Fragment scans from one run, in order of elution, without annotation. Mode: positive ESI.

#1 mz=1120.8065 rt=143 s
184.0732 16
487.2800 84
506.3645 15
507.3675 11
524.3724 749
525.3730 492
526.3757 244
544.6045 14
546.3528 999
547.3550 43
548.3613 30
562.3427 13
1120.8145 940

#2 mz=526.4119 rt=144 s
86.0977 53
104.1081 254
105.1110 97
106.1128 30
125.0002 82
127.0048 19
166.0619 23
184.0734 999
185.0763 494
186.0778 347
259.1135 20
341.3034 25
342.3096 31
343.3130 63
449.2939 41
506.3556 37
508.3657 818
524.7000 63

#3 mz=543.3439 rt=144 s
86.0978 8
104.1078 99
162.9463 22
240.0984 12
316.9503 12
323.2268 8
341.3059 36
447.2170 18
447.2879 15
459.2166 44
503.2415 13
506.2874 34
506.3591 122
507.3639 11
513.8065 61
514.3165 9
541.6234 11
543.3430 999

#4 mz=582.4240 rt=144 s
104.1074 24
184.0735 127
506.3599 85
524.3709 999
582.4252 113

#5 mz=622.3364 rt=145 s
104.1075 44
162.9480 19
184.0708 50
236.9794 8
323.2334 8
447.2152 34
459.2174 43
459.2381 8
503.2486 22
506.2901 75
524.3533 9
562.3211 101
562.3633 5
563.3108 13
569.4049 9
587.4890 8
620.3941 5
622.3379 999

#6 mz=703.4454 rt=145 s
104.1047 12
124.9981 19
184.0729 171
184.0873 23
203.0096 33
391.6815 11
419.6920 24
510.7542 72
510.7813 20
561.8145 109
561.8375 27
562.3247 999
562.8163 157
562.8408 75
562.8731 27
577.2932 111
605.4772 57

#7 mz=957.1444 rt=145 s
104.1076 84
370.3609 14
487.2748 90
524.3749 23
525.3676 12
546.3508 644
547.3594 115
562.3222 13
786.5020 23
816.0225 240
816.4894 38
816.5243 75
860.6166 32
879.4591 16
901.4538 103
937.5197 33
945.4702 11
957.1460 999

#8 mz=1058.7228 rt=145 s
104.1071 9
184.0743 8
487.2812 8
506.3618 18
524.3684 98
525.3827 12
538.3845 16
546.3538 45
562.3398 6
797.0409 8
797.5321 7
805.0221 5
980.6172 7
997.5482 5
1047.7324 324
1048.7408 79
1055.3478 7
1058.7170 999

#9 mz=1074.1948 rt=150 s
104.1056 12
184.0727 16
482.3148 21
487.2723 17
506.3577 24
524.3709 163
525.3766 43
546.3481 84
547.3517 23
548.3610 20
550.3899 43
551.3931 19
572.3746 27
573.3893 16
805.5098 12
1043.6473 14
1057.6902 12
1074.1952 999

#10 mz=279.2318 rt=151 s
54.9893 29
67.0568 68
81.0716 71
88.1138 28
95.0862 58
98.9765 999
149.0238 570
158.9966 469
159.0332 669
173.0515 36
173.1334 27
201.0464 381
205.0874 55
219.0204 51
219.0542 191
219.0902 170
261.2208 26
279.2325 448

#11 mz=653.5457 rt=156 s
59.0634 117
651.4725 6
653.5449 999

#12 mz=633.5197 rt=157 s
59.0626 138
353.1990 28
355.2145 34
515.3388 6
597.4756 6
615.4473 19
633.5150 999

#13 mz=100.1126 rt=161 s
53.0091 13
53.0411 47
54.8913 13
55.0571 999
58.0689 12
83.0871 815
100.1139 794

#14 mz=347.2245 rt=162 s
98.9829 127
139.0010 18
167.0383 15
174.9938 17
176.9850 31
227.0070 23
249.1135 24
253.9928 28
261.1240 25
287.0288 19
305.1617 74
312.9352 20
329.2813 35
329.2903 21
329.9796 21
330.0052 108
330.2040 14
347.2264 999

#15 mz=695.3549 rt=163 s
59.0628 47
100.1135 160
101.1173 39
184.0706 14
353.1940 20
355.2183 139
575.2734 20
578.4871 20
580.5377 209
591.3155 15
633.4338 26
635.2970 37
635.3752 21
635.4558 999
657.4462 46
677.4561 18
693.1498 22
695.3625 674

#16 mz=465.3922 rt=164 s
59.0658 23
74.0966 18
88.1158 7
291.2901 26
347.2325 14
402.3366 22
404.9937 8
405.2264 102
429.3696 39
447.3578 8
465.3904 999

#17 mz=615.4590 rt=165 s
161.1328 14
193.1586 13
245.2270 49
246.2308 41
263.2363 67
264.2404 79
281.2469 275
282.2512 279
299.2590 73
300.2618 91
317.2698 202
318.2736 196
335.2185 26
555.3681 16
562.4912 53
580.4990 191
598.5132 131
615.4587 999

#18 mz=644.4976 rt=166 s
133.0856 34
177.1115 14
221.1349 11
281.2454 11
282.2476 32
283.2589 10
318.2760 19
363.3153 14
459.2786 170
461.3349 11
546.3554 16
563.4941 20
584.3448 10
584.3730 15
585.3020 10
627.4462 12
627.5013 13
644.4957 999

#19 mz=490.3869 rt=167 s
55.0598 31
83.0859 63
83.0956 24
88.1103 22
88.1153 25
100.1137 593
137.1298 21
310.1603 10
310.2054 83
391.2738 35
429.2661 12
430.2390 61
447.2744 131
473.3398 64
490.3870 999

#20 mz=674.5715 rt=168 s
83.0923 9
100.1131 152
184.0729 80
279.2235 6
545.3083 9
549.0275 7
557.4658 24
575.4709 32
575.5048 10
596.3965 7
614.3604 7
614.4053 39
614.4286 33
638.4545 7
656.4069 7
674.5709 999

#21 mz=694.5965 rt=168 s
83.0872 18
100.1139 130
184.0732 23
279.2336 15
279.2445 16
297.2355 7
315.2518 19
407.2545 8
413.2588 21
577.4762 30
579.5325 233
595.5024 20
617.2972 14
619.4797 31
633.4536 24
634.4422 95
677.5056 14
694.5908 999

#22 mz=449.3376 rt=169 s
59.0633 894
328.9893 205
366.2473 162
403.3591 369
413.3378 172
414.3492 58
431.2990 117
431.3510 999

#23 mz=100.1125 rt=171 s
53.0424 54
55.0576 999
58.0673 14
79.0530 10
83.0868 798
83.9769 13
100.1138 844

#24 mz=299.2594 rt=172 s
69.0738 55
81.0703 49
85.1064 66
88.1146 56
109.1070 75
111.1138 63
130.9390 410
135.1107 70
141.1241 100
153.0167 89
186.9998 568
211.1719 70
243.0641 290
263.2408 443
265.2540 117
281.2437 607
282.2809 999
299.2552 558

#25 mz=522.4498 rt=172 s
104.1088 74
184.0730 490
277.1769 41
350.3043 54
371.2845 48
379.2878 40
381.3251 48
389.3118 46
392.3698 41
451.3907 123
469.4016 497
486.3943 41
487.3935 90
487.4176 440
504.3411 181
504.4051 71
505.4261 999
520.6865 44

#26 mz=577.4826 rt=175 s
279.2285 31
293.2510 22
375.3170 28
389.3427 27
391.3550 83
405.3716 65
419.3842 22
443.3916 21
445.3747 24
447.3380 20
461.3600 20
463.3759 38
478.1961 25
495.4435 27
523.4501 45
541.4576 132
559.4714 597
577.4786 999

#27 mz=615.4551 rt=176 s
165.1267 17
179.1436 16
245.2260 52
246.2286 48
263.2366 91
264.2406 76
281.2473 256
282.2503 253
299.2602 63
300.2599 73
317.2665 211
318.2712 174
420.3589 27
562.4907 80
580.4999 205
597.4172 18
598.5090 186
615.4494 999

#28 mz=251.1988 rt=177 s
59.0584 44
67.0564 301
77.0400 50
81.0654 51
88.1100 53
93.0719 55
102.1309 38
113.9473 170
121.0268 280
125.0892 179
131.0048 22
149.0233 999
149.0569 156
150.0546 69
167.1324 195
177.0555 163
205.1274 81
233.1126 144

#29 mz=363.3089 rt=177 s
59.0598 31
59.0648 8
149.0259 12
196.9925 43
242.9437 32
254.2489 49
254.2681 81
280.1682 34
303.0119 89
303.0463 71
303.1360 53
328.2898 249
346.0121 114
346.2937 114
363.3065 999

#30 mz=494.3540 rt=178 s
86.1034 37
88.1172 23
100.1148 15
181.9523 20
184.0670 51
279.2323 8
374.2606 87
413.1036 30
431.3896 31
431.4107 21
441.3556 42
441.3793 21
459.3803 21
459.4091 32
477.3831 210
477.4200 43
494.3537 999

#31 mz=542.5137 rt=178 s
100.1127 376
121.1053 109
225.1830 111
281.2557 119
311.2909 150
377.3454 202
447.4103 140
461.4318 699
471.4124 479
479.4308 199
479.4492 223
482.2189 311
483.2491 228
489.4257 740
507.3534 128
507.4377 696
525.4454 999
542.5166 864

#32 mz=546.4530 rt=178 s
104.1083 23
146.9805 19
184.0727 9
249.1805 25
277.2094 13
295.2275 10
322.2510 6
341.3032 31
487.2776 254
511.4065 8
511.4301 8
528.3491 7
528.4324 21
528.4592 6
529.3715 11
529.4088 8
529.4280 36
546.4486 999

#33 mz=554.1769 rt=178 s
207.0328 97
223.0627 220
266.9981 213
267.0201 25
281.0517 304
297.0916 20
355.0676 680
371.0999 999
445.0979 48
445.1183 20
494.2565 34
519.1427 35
519.4366 17
536.4849 18
537.1366 22
537.1628 35
537.4343 150
554.1773 267

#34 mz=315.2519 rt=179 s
79.0570 147
81.0709 149
88.1159 999
91.0515 237
95.0831 323
123.1266 184
135.1183 96
149.0227 152
151.0298 153
194.9566 116
194.9724 289
207.0952 60
279.2408 138
279.2656 69
297.2538 143
298.2914 500
315.2477 845

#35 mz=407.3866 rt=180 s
59.0667 239
81.0717 224
88.1194 467
95.0831 182
100.1108 187
121.0983 205
133.1046 287
149.0184 304
165.0089 160
165.0219 999
221.1289 278
223.1167 279
243.0111 291
284.2598 315
389.3402 368
389.3676 859
390.1093 246
407.3882 933

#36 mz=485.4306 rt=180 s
55.0595 11
83.0879 54
88.1130 11
100.1121 538
244.1846 36
305.2287 14
307.2293 14
323.2258 56
324.2288 117
324.2458 26
365.2897 15
384.2438 50
425.1981 22
425.2790 16
425.3044 16
450.3981 22
467.3870 60
485.4288 999

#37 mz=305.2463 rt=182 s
69.0370 151
113.0582 388
114.0616 357
158.0197 153
244.9119 381
245.0567 999
245.1152 190
245.2235 190
247.0137 96

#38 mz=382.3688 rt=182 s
55.0571 20
59.0628 42
83.0896 241
87.0472 25
88.1080 38
88.1159 80
100.1145 999
102.1261 96
231.1490 41
252.1947 43
258.2534 44
297.0051 47
323.2252 946
324.2079 73
324.2354 110
364.3509 26
365.2513 26
382.3656 679

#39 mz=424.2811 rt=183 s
96.9908 16
237.1457 49
239.1461 134
266.1517 31
322.2059 17
323.2232 999
342.2036 45
364.2526 24
383.2323 38
383.2498 93
383.2762 63
389.3396 73
406.3717 26
407.3303 19
407.3397 94
407.3659 19
422.2585 63
424.2845 257

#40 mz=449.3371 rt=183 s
59.0630 712
102.1243 56
104.9929 56
123.1136 41
330.2628 67
367.2762 307
367.2888 123
376.3123 214
389.2538 999
403.3585 295
414.3363 75
431.2067 114
431.3371 153
431.3693 153
431.4206 38
432.3490 153

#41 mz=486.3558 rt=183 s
59.0642 12
88.1131 179
100.1105 208
101.1057 30
101.1164 81
307.2460 106
324.2219 27
325.2469 204
366.2795 87
385.1512 30
385.2564 59
426.2779 62
451.3504 64
486.3558 999

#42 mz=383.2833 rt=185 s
323.2256 999
324.2229 18
383.2888 10

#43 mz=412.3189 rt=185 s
59.0651 60
83.0895 72
88.1114 39
89.0616 58
99.1162 20
100.1141 273
107.0713 166
275.2568 999
324.2352 123
325.2805 62
329.2292 37
330.2518 12
351.3042 154
352.3135 713
353.1957 13
377.3458 40
395.2870 299
395.3719 41

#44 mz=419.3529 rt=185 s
85.1033 69
88.1135 43
127.1464 51
131.0834 66
145.0955 124
149.0256 449
189.1669 63
203.1816 16
221.1876 51
293.2595 78
295.2884 39
305.2508 60
307.2651 40
309.2087 219
378.2004 89
401.3374 382
402.2181 23
419.3467 999

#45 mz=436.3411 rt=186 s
123.1000 88
149.0211 501
157.0971 99
183.9514 81
279.1535 133
289.2249 67
307.2615 104
373.3372 115
383.3291 427
391.2721 488
391.2961 98
401.3437 999
404.3156 40
418.3630 162
419.3142 244
419.3408 496
419.3629 305
436.3376 669

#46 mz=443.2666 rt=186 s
309.2104 217
323.2247 999
341.2331 32
383.2464 181
383.2874 46
407.3878 14
443.2610 361

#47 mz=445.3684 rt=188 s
165.0957 11
307.2555 12
309.2233 13
310.2083 27
311.2172 45
323.2117 9
323.2294 28
324.2274 74
325.2103 10
325.2304 120
325.2592 12
327.2193 16
383.2349 11
385.2579 16
427.2575 37
427.3549 35
428.2997 13
445.3633 999

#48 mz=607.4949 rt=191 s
323.2262 999
329.2328 12
341.2204 12
341.2354 22
354.3221 17
425.2484 12
487.3131 13
526.4534 20
571.3766 11
572.4733 21
590.4789 52
605.5499 11
607.4995 960

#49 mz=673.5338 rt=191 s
315.2362 16
317.1788 12
328.2163 12
329.2430 999
367.2828 187
389.2673 67
613.4109 66
613.5041 147
615.4355 33
631.5071 22
637.4448 21
655.4489 17
673.5251 787

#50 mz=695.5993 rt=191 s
350.3052 34
351.3100 999
580.5452 32
635.4545 108
695.6003 282

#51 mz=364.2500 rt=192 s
57.0754 19
95.0862 26
110.1094 21
111.0796 19
222.1435 20
253.2590 22
255.2612 106
273.2871 22
322.1656 24
322.2051 65
323.2269 999
327.2956 25
328.2979 49
329.1815 82
329.2536 29
329.2950 737
341.2320 25
347.3075 527

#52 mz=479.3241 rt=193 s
59.0638 202
88.1128 248
89.1145 60
173.0799 15
309.2087 89
323.2276 86
416.3558 23
443.3503 24
443.3933 35
479.3218 999

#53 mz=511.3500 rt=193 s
59.0634 999
104.1081 69
125.0114 125
184.0731 243
331.2217 41
347.2379 167
389.2534 177
407.2849 181
409.2498 91
451.2966 190
476.4215 98
494.4289 100

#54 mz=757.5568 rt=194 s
184.0733 31
301.1353 17
323.2190 15
367.2839 39
411.9539 12
413.2663 999
473.2737 16
697.4033 23
697.4760 12
697.5135 39
757.5620 278

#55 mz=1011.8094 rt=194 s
309.2094 51
600.4688 85
601.4843 31
613.4014 96
619.4924 73
620.4803 114
621.4489 83
621.4753 54
653.4991 71
667.5146 855
715.5526 45
727.5390 45
733.5585 34
951.6454 193
951.6874 94
951.7201 77
951.7645 51
1011.8112 999

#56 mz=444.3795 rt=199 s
59.0631 307
100.1127 13
133.0840 9
165.0930 11
209.1834 9
233.1932 9
277.2154 9
315.1788 65
323.2190 27
324.2286 81
363.3620 19
381.3726 24
383.2538 20
399.2451 17
409.3798 16
427.3080 81
427.3649 9
444.3789 999

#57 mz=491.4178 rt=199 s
55.0569 25
59.0630 98
83.0877 104
84.0891 31
100.1128 999
101.1124 499
149.0246 40
391.2868 49
392.2861 75
415.3509 42
418.3630 27
431.2447 390
433.3605 82
447.3500 46
473.3998 16
474.3652 30

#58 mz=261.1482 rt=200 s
55.9936 58
98.9761 999
99.9802 261
140.0043 302
141.0057 301
141.0421 435
149.0667 95
158.9899 25
158.9987 111
159.0338 255
159.9974 198
160.0357 549
200.0217 124
200.0613 83
201.0558 267
201.0711 111
220.0588 145
243.2110 137

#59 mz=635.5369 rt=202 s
59.0629 163
305.2225 9
337.1942 44
337.2093 30
355.2185 295
373.2368 20
413.2631 10
415.3372 10
515.3483 17
635.5322 999

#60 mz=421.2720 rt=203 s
57.0395 22
113.0000 273
169.0258 968
198.9590 93
212.9703 24
256.9661 54
257.0012 176
297.9994 29
300.9908 67
301.0419 36
313.9983 39
320.1987 37
326.0419 64
338.9655 59
376.2646 33
403.3566 101
404.1460 24
421.2702 999

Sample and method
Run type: pooled QC
Title: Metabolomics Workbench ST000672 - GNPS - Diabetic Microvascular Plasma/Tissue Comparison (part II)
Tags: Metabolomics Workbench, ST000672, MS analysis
